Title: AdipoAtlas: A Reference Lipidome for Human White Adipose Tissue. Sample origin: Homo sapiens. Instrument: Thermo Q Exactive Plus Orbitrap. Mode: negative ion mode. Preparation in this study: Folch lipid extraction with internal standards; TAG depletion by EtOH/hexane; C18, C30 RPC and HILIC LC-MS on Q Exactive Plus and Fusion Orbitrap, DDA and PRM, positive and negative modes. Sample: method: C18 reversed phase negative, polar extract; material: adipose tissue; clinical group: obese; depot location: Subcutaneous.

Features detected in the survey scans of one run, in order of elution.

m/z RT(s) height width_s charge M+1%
205.014 1353 5.1e4 82 - -
488.887 1353 4.1e4 103 - -
420.900 1355 4.9e4 104 - -
662.842 1360 4.2e4 108 - -
158.978 1360 1.2e6 16 - -
640.839 1360 8.7e4 119 - -
390.881 1361 3.8e4 37 - -
116.928 1364 9.2e4 260 - -
1012.803 1364 8.7e4 13 1 78
226.963 1365 6.2e4 57 - -
579.872 1365 4.6e4 72 - -
556.874 1365 4.6e4 102 - -
594.854 1366 6.1e4 113 - -
158.975 1366 8.5e5 15 - -
605.888 1366 6.3e4 92 - -
515.897 1366 5.6e4 111 - -
100.933 1367 4.5e5 117 - -
159.975 1367 1.2e5 99 - -
458.879 1367 9.1e4 129 - -
568.840 1367 7.8e4 96 - -
850.818 1367 5.4e4 76 - -
115.921 1367 6.1e5 118 - -
364.877 1367 8.5e4 105 - -
128.035 1367 7.6e4 328 - -
354.909 1367 4.4e4 109 - -
132.870 1367 3.8e4 6 - -
156.981 1368 5.3e4 90 - -
172.958 1368 7.6e4 9 - -
101.934 1368 6.0e4 98 - -
583.884 1369 4.4e4 96 - -
244.888 1369 4.2e4 159 - -
673.875 1370 3.8e4 58 - -
443.897 1371 4.3e4 87 - -
181.976 1371 4.1e4 8 - -
116.921 1372 8.1e4 112 - -
469.913 1372 1.0e5 107 - -
205.014 1372 4.0e4 6 - -
323.909 1373 4.8e4 119 - -
510.881 1374 4.6e5 138 - -
578.869 1374 3.4e5 112 - -
566.903 1374 1.4e5 116 - -
521.913 1374 1.3e5 134 - -
572.852 1374 1.1e5 118 - -
636.828 1374 5.9e4 85 - -
704.815 1374 5.0e4 73 - -
588.898 1374 9.4e5 143 - -
500.853 1374 8.6e4 105 - -
119.947 1374 8.1e4 148 - -
112.983 1375 6.2e4 15 - -
537.900 1375 7.9e4 99 - -
511.884 1376 4.5e4 70 - -
216.937 1377 4.8e4 3 - -
401.925 1377 9.9e4 147 - -
928.835 1377 4.7e4 84 - -
808.834 1378 4.2e4 55 - -
1026.819 1379 6.6e4 9 1 60
646.856 1379 2.0e5 101 1 14
444.891 1379 1.5e5 144 - -
181.976 1380 4.0e4 10 - -
716.840 1382 5.0e4 58 - -
230.900 1382 5.2e4 114 - -
117.056 1383 4.0e4 194 - -
651.871 1384 3.8e4 56 - -
137.035 1385 7.9e4 447 - -
138.019 1386 7.9e4 496 - -
134.865 1386 1.1e6 29 - -
792.860 1387 1.5e5 91 - -
181.976 1387 4.6e4 6 - -
740.846 1387 6.3e4 79 - -
158.978 1390 1.1e6 11 - -
451.291 1391 1.4e5 27 1 23
434.862 1391 5.3e4 78 - -
181.976 1391 4.0e4 3 - -
702.878 1392 5.5e4 89 - -
714.844 1392 1.4e5 98 - -
672.859 1393 9.0e4 111 - -
181.976 1395 3.8e4 3 - -
181.976 1398 4.4e4 5 - -
165.979 1399 2.6e5 354 - -
458.868 1399 5.8e4 100 - -
725.876 1399 4.2e4 56 - -
656.885 1400 4.7e5 102 - -
648.853 1400 7.5e4 85 - -
299.919 1400 6.1e4 62 - -
112.983 1400 6.0e4 16 - -
662.830 1401 4.3e4 58 - -
158.978 1401 1.2e6 11 - -
782.831 1401 8.6e4 84 - -
459.884 1401 4.0e4 91 - -
604.872 1402 1.4e5 118 - -
526.855 1402 6.7e4 129 - -
657.888 1402 6.2e4 86 1 49
216.937 1402 5.7e4 21 - -
638.824 1402 4.0e4 66 - -
1309.916 1403 3.8e4 25 1 97
181.976 1405 3.7e4 6 - -
594.843 1406 5.4e4 89 - -
918.806 1406 4.0e4 67 - -
724.872 1407 2.8e5 98 - -
580.865 1407 1.1e5 93 - -
